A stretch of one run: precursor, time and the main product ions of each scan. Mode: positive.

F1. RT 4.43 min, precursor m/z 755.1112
         m/z         相対強度
=========================
    159.0608          490
    166.0875          394
    231.0934          384
    247.0822          471
    272.1007          519
    290.1049          384
    294.3033          384
    295.1124          797
    304.1165          855
    305.1189          480
    363.1363          394
    393.1213          394
    404.1085          403
    424.4925          423
    476.2341          384
    513.6658          451
    529.2227          375
    569.2487          394
    572.1373          355
    572.2444          999
    573.2486          692
    574.2197          365
    574.2531          451
    588.2141          490
    595.2558          451
    615.6526          394
    646.2165          355
    678.3551          375

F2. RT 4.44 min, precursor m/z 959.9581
         m/z         相対強度
=========================
    156.9516           94
    181.9577          105
    361.1892          111
    362.2226          162
    405.7864          122
    430.0628          122
    463.2712           94
    501.9283          105
    542.7137          100
    551.2180          108
    570.3436          102
    572.2536          999
    573.2711          299
    574.2590          230
    588.2404          134
    589.2354          117
    611.2010          117
    615.2277          145
    626.1713           97
    701.9826          134
    707.1441          108
    758.0662          105
    819.2304          122
    824.2340          105
    867.5176          100
    876.7280          148
    880.1907          128
    958.0027          108

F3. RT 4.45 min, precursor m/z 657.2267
         m/z         相対強度
=========================
    151.0830          336
    201.0898          153
    243.0440          188
    266.0898          228
    343.9249          148
    347.0658          203
    386.1281          188
    390.8907          173
    392.1470          252
    396.8354          188
    404.1483          277
    405.1412          173
    422.1008          183
    422.1663          198
    424.1233          158
    437.1207          198
    479.1788          237
    554.2220          173
    554.2549          228
    559.1340          183
    572.2539          999
    573.2478          579
    574.2559          252
    588.2073          237
    589.2638          188
    592.1905          163
    611.2010          153
    638.1814          158

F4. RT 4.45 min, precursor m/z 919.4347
         m/z         相対強度
=========================
    229.9276          135
    247.9370          139
    256.9912          101
    261.9729           96
    319.9361           99
    321.9247          118
    340.8901          109
    341.9363          154
    342.9203          122
    433.9436          152
    453.9526          270
    454.9207          117
    478.2904          106
    545.9482          235
    565.9681          460
    572.2509          967
    573.2505          335
    574.2607          195
    575.2487          152
    657.9640           98
    675.9820           99
    677.9777          813
    678.9709          229
    789.9899          999
    790.9916          168
    792.0151          102
    808.0122          110
    902.0069           94

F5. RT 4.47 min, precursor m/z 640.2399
         m/z         相対強度
=========================
    228.1197          126
    249.1199          120
    294.0199          101
    333.0389          144
    361.1855          113
    373.1721          123
    384.1206          120
    396.1499          113
    402.1623          187
    403.1447          104
    406.0633          135
    423.1444          113
    424.1170          113
    456.0343          123
    468.1464          129
    470.2128          218
    498.1987          110
    527.1413          138
    529.2270          101
    554.2269          116
    572.2520          999
    573.2515          196
    574.2617          211
    576.3582          107
    586.0170          113
    588.1678          120
    588.2181          184
    594.2346          264

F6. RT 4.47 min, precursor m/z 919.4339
         m/z         相対強度
=========================
    250.9153           68
    321.9274           92
    341.9396           98
    345.7249           74
    413.9380           92
    428.1829           75
    453.9533          209
    454.9338          163
    474.5675           73
    477.0813           75
    533.5997           67
    543.9631          109
    545.9575          109
    546.9694           94
    565.9631          318
    566.9515          140
    572.2516          700
    573.2502          285
    574.2482          163
    575.2523           69
    655.9898          103
    657.9851           82
    675.9894          148
    677.9772          679
    678.9780          106
    789.9915          999
    790.1174          108
    790.9948          197

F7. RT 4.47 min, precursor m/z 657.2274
         m/z         相対強度
=========================
    107.9668          243
    222.9072          227
    234.0955          200
    280.0872          227
    305.1606          205
    314.6662          248
    332.0553          200
    337.1084          194
    361.1764          221
    400.1581          265
    426.1466          238
    439.9259          243
    460.1408          248
    470.1898          373
    485.1183          221
    520.1047          238
    530.0150          281
    541.2635          189
    550.4755          216
    558.0194          194
    560.0759          308
    572.2524          999
    573.2431          540
    574.2676          356
    580.1344          189
    588.2274          313
    599.2491          184
    610.2047          194

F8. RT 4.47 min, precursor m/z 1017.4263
         m/z         相対強度
=========================
    130.0283          120
    160.0863          996
    161.0856          123
    212.8166          129
    241.1121          234
    242.8176          132
    261.0784          129
    273.7216          129
    289.1122          564
    290.1118          198
    335.1167          123
    467.8579          135
    468.1674          999
    469.1748          717
    470.1669          225
    477.2335          123
    536.3894          126
    569.2368          168
    570.2324          159
    572.2431          411
    573.2565          312
    574.2642          153
    668.2790          177
    686.2781          126
    754.2026          141
    811.5468          171
    852.2560          156
    881.0770          123

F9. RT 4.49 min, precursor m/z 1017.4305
         m/z         相対強度
=========================
    158.0300          174
    160.0880          999
    161.0955          164
    197.9244          137
    241.1096          543
    247.1698          151
    248.2223          164
    266.0835          141
    285.0254          164
    288.7844          141
    289.1126          670
    290.1144          144
    291.0991          137
    317.1093          198
    319.1057          161
    363.1364          144
    468.1736          888
    469.1721          419
    469.2927          144
    470.1712          205
    504.0713          181
    572.2505          684
    573.2522          248
    573.2827          228
    574.2216          188
    594.2391          137
    597.3361          148
    609.9031          158

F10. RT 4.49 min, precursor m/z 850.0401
         m/z         相対強度
=========================
    187.0130          230
    279.1554          171
    312.0521          203
    332.0591          256
    431.9432          176
    436.1063          171
    470.1986          176
    476.2298          208
    534.3219          176
    560.8913          203
    566.6378          289
    572.2549          668
    573.2670          299
    575.2695          171
    592.2248          219
    613.0966          182
    635.2038          187
    677.0029          278
    732.1421          176
    752.1328          198
    757.0917          235
    807.9980          999
    808.9930          208
    809.3091          278
    810.0235          208
    814.0836          235
    827.7582          214
    843.1238          192

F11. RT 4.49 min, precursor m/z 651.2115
         m/z         相対強度
=========================
    137.0544          183
    169.0194          183
    182.8906          183
    265.0845          274
    278.0292          264
    279.1694          187
    283.0229          168
    307.0899          216
    325.0027          197
    343.1984          207
    344.0137          173
    346.0508          250
    349.1493          183
    371.1602          168
    375.2012          230
    393.1200          245
    418.1150          235
    421.9580          187
    436.1096          192
    437.1127          168
    439.1666          307
    451.0921          216
    461.2646          173
    532.1526          197
    572.2586          322
    588.2150          999
    589.1918          183
    607.1536          274

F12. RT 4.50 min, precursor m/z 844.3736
         m/z         相対強度
=========================
    255.1690          311
    266.0803          245
    294.7406          291
    295.1201          780
    297.1648          331
    304.1220          225
    353.0690          225
    364.1459          258
    428.6609          304
    436.1146          225
    440.7906          430
    448.1589          232
    503.9864          291
    521.8358          225
    569.2422          999
    569.7451          715
    570.2551          331
    572.2507          820
    573.2463          344
    575.8425          232
    589.2042          423
    594.2415          351
    626.5802          238
    628.4499          225
    717.1938          238
    723.1172          284
    748.1098          304
    808.0026          278

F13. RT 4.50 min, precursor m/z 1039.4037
         m/z         相対強度
=========================
    108.9681          145
    115.0339           89
    125.0365          141
    209.1221          126
    367.1755          135
    448.9978          138
    458.3879          135
    527.2466          108
    531.3219           95
    564.2667           86
    565.4350          132
    572.2500          999
    573.2523          323
    574.2538          132
    576.5639          108
    606.1683           95
    631.9224          135
    645.1293           80
    652.1600          163
    711.0348           95
    722.8442          175
    723.1761           98
    766.4247          105
    872.1262           92
    876.1159           95
    906.9279          117
    917.1400           89
    959.1705          111

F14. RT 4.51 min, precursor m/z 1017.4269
         m/z         相対強度
=========================
    115.9301           60
    128.1492           61
    130.0329           60
    137.0404           60
    153.0959           64
    158.0262           73
    160.0871          735
    198.1121           74
    241.1133          172
    243.9542           74
    263.0870           69
    266.0966           70
    270.9791           71
    284.9012           73
    289.0280           70
    289.1128          493
    289.2683           67
    290.1224           63
    291.1036          127
    318.1111          109
    319.3085           73
    363.1440           61
    409.7336           71
    468.1737          999
    469.1757          410
    470.1797          125
    572.2520          214
    573.2512           66

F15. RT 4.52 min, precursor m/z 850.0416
         m/z         相対強度
=========================
    149.0205          280
    212.9155          416
    257.0834          304
    264.1359          312
    346.9586          312
    351.0938          336
    359.9499          392
    453.9331          280
    468.1380          312
    515.8923          328
    562.6557          304
    566.0411          272
    566.9080          288
    572.2474          999
    573.2501          480
    574.2389          336
    588.2454          272
    592.0167          360
    595.8729          272
    606.0458          272
    619.1196          416
    655.4171          360
    675.9263          304
    707.9230          360
    767.0200          296
    807.9609          496
    808.0107          703
    809.0155          567

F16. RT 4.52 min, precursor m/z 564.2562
         m/z         相対強度
=========================
    105.0766          356
    133.0897          293
    143.9762          314
    160.0871          342
    173.0723          314
    184.0418          335
    189.0683          545
    218.0986          636
    222.0953          370
    231.1147          377
    239.0856          349
    244.0724          321
    245.0714          307
    272.0614          314
    272.1106          300
    273.1109          300
    287.0822          307
    296.8801          398
    332.1425          335
    391.1356          999
    417.0052          300
    418.1725          335
    434.1445          580
    440.4021          426
    452.1665          307
    477.1879          810
    493.5895          419
    495.1960          342

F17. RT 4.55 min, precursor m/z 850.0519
         m/z         相対強度
=========================
    164.7999          456
    179.0059          268
    189.0436          362
    221.1427          464
    254.1685          268
    267.0130          401
    271.0906          299
    298.8519          354
    309.0288          315
    372.1388          401
    473.9177          283
    512.1155          307
    543.9576          307
    572.2501          322
    576.3825          307
    588.2020          291
    601.4391          322
    618.9216          299
    629.0690          346
    635.7659          307
    652.9178          307
    675.9694          511
    756.9058          417
    757.1577          346
    775.9814          268
    808.0012          787
    808.9874          999
    809.9833          330

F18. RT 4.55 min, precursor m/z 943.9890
         m/z         相対強度
=========================
    172.0343          246
    307.1527          352
    317.8945           98
    347.2404          262
    397.1847          344
    404.9933          344
    420.9734          336
    423.2142          311
    480.4915          303
    492.8381          262
    507.5180          352
    526.9816          319
    572.2465          213
    573.2490          311
    577.1232          164
    580.0820          221
    603.3099          188
    658.1409          303
    702.1520          221
    703.3180          352
    740.8058          377
    752.9464          270
    758.7246          139
    765.1690          188
    822.1447          115
    873.0729          164
    919.1664          237
    943.9998          999

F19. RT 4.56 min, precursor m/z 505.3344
         m/z         相対強度
=========================
    112.8901           71
    120.1008           66
    125.0966           88
    227.0779           66
    231.1238           66
    263.1341           71
    279.0690           71
    279.3084           83
    304.8583           66
    319.1520           90
    324.9956           88
    325.1499          102
    351.8583           64
    356.9917           57
    359.2177          119
    389.2322           78
    392.2025           64
    400.4599           55
    417.1394           93
    429.2834           88
    439.1416           97
    441.8945           57
    464.9224           81
    479.4189           74
    493.9655           74
    494.4167           71
    501.7548          119
    505.3315          999

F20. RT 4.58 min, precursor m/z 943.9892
         m/z         相対強度
=========================
    266.7689          217
    288.1555          201
    375.2280          403
    378.3922          325
    397.8194          403
    476.9421          201
    484.1148          147
    515.2230          178
    555.9243          380
    573.2374          201
    595.2847          240
    605.8347          318
    609.8093          209
    642.8661          217
    647.2488          263
    658.8350          170
    667.8930          147
    677.0129          287
    680.9440          209
    692.8633          209
    698.5751          441
    714.0096          256
    753.2736          139
    856.1824          163
    871.7437          201
    882.9802          201
    937.0406          333
    944.0002          999

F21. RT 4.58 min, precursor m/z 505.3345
         m/z         相対強度
=========================
    135.9660           46
    165.0195           46
    184.0741           48
    222.9517           26
    237.9359           40
    270.9265           49
    271.1428           29
    275.1163           38
    278.9059           53
    281.0940           47
    289.2884           42
    299.3645           42
    321.7456           54
    321.8884           40
    330.8051           43
    375.7563           53
    387.2358           35
    417.0050           41
    417.3098           40
    443.8503           48
    448.9343           51
    449.3090           27
    458.2939           35
    474.7149           28
    486.2937           32
    489.8245           39
    501.7812           27
    505.3364          999

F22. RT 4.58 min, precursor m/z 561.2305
         m/z         相対強度
=========================
     98.9697          426
    121.0274          351
    123.0745          324
    128.1018          426
    130.0660          740
    146.0276          444
    158.0621          833
    159.0507          333
    171.0566          546
    172.0394          342
    207.1665          370
    232.0808          333
    233.0946          370
    255.1177          305
    264.1325          389
    266.0899          490
    272.7116          305
    281.9021          361
    287.0816          601
    303.0745          314
    305.0945          999
    333.0970          389
    365.1187          314
    372.1730          453
    400.1579          518
    401.1711          314
    418.1682          407
    422.1091          361

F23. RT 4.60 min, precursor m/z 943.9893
         m/z         相対強度
=========================
    109.0656          472
    135.0068          287
    185.0880          314
    241.1054          342
    249.1637          416
    260.0627          398
    284.8941          324
    288.9668          314
    450.8338          472
    492.8596          305
    507.4906          583
    515.2409          490
    572.8083          389
    575.7273          361
    580.7479          379
    594.8669          361
    654.7542          287
    660.8441          324
    665.4569          296
    729.6555          351
    771.8499          351
    796.8715          333
    826.0634          426
    862.8516          314
    891.4218          407
    925.1066          305
    926.8509          416
    943.9889          999

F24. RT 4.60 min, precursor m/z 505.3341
         m/z         相対強度
=========================
    156.0950           46
    156.9716           24
    175.0757           36
    188.0649           37
    213.2232           44
    215.1194           45
    258.1245           43
    268.1293           32
    305.0804           32
    317.9403           46
    318.1604           34
    330.8665           48
    340.9379           41
    343.2681           35
    366.7062           31
    371.8082           32
    390.3006           46
    408.8110           40
    418.4286           39
    421.0954           38
    423.2219           39
    449.2293           46
    484.7060           41
    487.5189           36
    498.8873           29
    500.5468           28
    501.2729           34
    505.3336          999

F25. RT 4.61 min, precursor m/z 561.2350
         m/z         相対強度
=========================
    111.8435          220
    130.0641          722
    131.0668          413
    137.9318          206
    155.0177          206
    157.0139          211
    158.0607          169
    160.0386          174
    171.9558          202
    174.9677          202
    200.0355          202
    222.1410          258
    255.1083          225
    260.0884          197
    275.1063          216
    287.0860          305
    305.0873          999
    323.0892          183
    332.1095          183
    333.0895          281
    355.7252          183
    375.1815          295
    400.1600          342
    401.1528          211
    404.9128          188
    408.1634          206
    425.0131          235
    447.1899          230

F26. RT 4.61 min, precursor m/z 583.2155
         m/z         相対強度
=========================
    149.0276          358
    184.0335          473
    205.1346          641
    210.0497          379
    251.1328          379
    255.2387          347
    259.0879          368
    286.2193          347
    312.1467          442
    313.1638          631
    314.8391          379
    355.0648          347
    363.1512          484
    373.0784          757
    384.0112          410
    394.8988          421
    440.1635          999
    441.1705          389
    479.2092          400
    486.1573          484
    487.1906          347
    539.2416          337
    552.3727          431
    557.2154          389
    563.1840          400
    565.1931          400
    581.1892          389
    583.2089          873

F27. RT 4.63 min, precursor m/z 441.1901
         m/z         相対強度
=========================
    158.9252          333
    199.9511          325
    201.0988          999
    203.0448          325
    210.0844          271
    215.1107          302
    216.1161          263
    222.1441          271
    222.9041          287
    225.1026          310
    226.0711          341
    239.0855          364
    241.0999          465
    253.1191          333
    255.1116          294
    271.0764          310
    271.0979          341
    300.0916          441
    300.8885          302
    311.1139          271
    367.1447          279
    379.1863          349
    380.1170          310
    381.1422          318
    398.1569          410
    407.1348          279
    411.7017          387
    412.1660          310

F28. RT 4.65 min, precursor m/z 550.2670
         m/z         相対強度
=========================
    184.0467          531
    190.9502          291
    202.9314          406
    216.9596          427
    238.0896          437
    238.9563          437
    260.9785          323
    266.0185          583
    266.0844          999
    267.0844          364
    268.0935          312
    271.0969          385
    297.1201          385
    297.2436          437
    333.1152          364
    337.1559          354
    356.9991          437
    358.9044          468
    395.4688          489
    400.0377          468
    401.1770          323
    405.0812          302
    409.1614          416
    491.2661          302
    504.7774          333
    509.8880          427
    527.8864          427
    545.9458          323

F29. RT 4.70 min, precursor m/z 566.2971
         m/z         相対強度
=========================
    120.0833          416
    123.0833          453
    131.0448          444
    135.0554          416
    147.0518          657
    163.0185          351
    163.1176          407
    200.8979          426
    201.0954          370
    217.1091          490
    221.0952          314
    231.0540          426
    237.1230          416
    245.0932          481
    247.9400          324
    249.0978          379
    256.0965          398
    281.0907          462
    302.1866          999
    316.8448          537
    351.1714          361
    430.0876          481
    470.1595          333
    477.1725          314
    522.2720          370
    548.1755          370
    549.1965          370
    561.6548          426

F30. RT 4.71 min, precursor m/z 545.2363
         m/z         相対強度
=========================
     96.8702          610
    107.9668          376
    130.0669          480
    156.1373          467
    158.0507          558
    183.0251          610
    206.0822          519
    218.8958          636
    235.8038          441
    237.8161          584
    259.9377          726
    271.0829          428
    284.8707          636
    289.0908          999
    290.0879          480
    290.1150          480
    300.9127          700
    301.2097          636
    317.0822          597
    321.9848          700
    396.0864          519
    413.7274          506
    436.9127          441
    438.4534          791
    459.1977          519
    476.8508          506
    513.3138          402
    543.1219          376

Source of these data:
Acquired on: maXis
Preparation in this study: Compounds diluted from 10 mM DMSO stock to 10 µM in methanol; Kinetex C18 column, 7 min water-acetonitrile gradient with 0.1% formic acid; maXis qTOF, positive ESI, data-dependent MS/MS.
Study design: Spectral library of NIH Natural Product Library compounds, each acquired as a single pure compound at 10 µM in methanol by LC-MS/MS. There is no biological comparison; the runs serve as reference spectra.
Material: natural product library compound MLS000697730
Run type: standard
Method: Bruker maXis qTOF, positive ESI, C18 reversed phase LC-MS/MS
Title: NIH Natural Products Library
Repository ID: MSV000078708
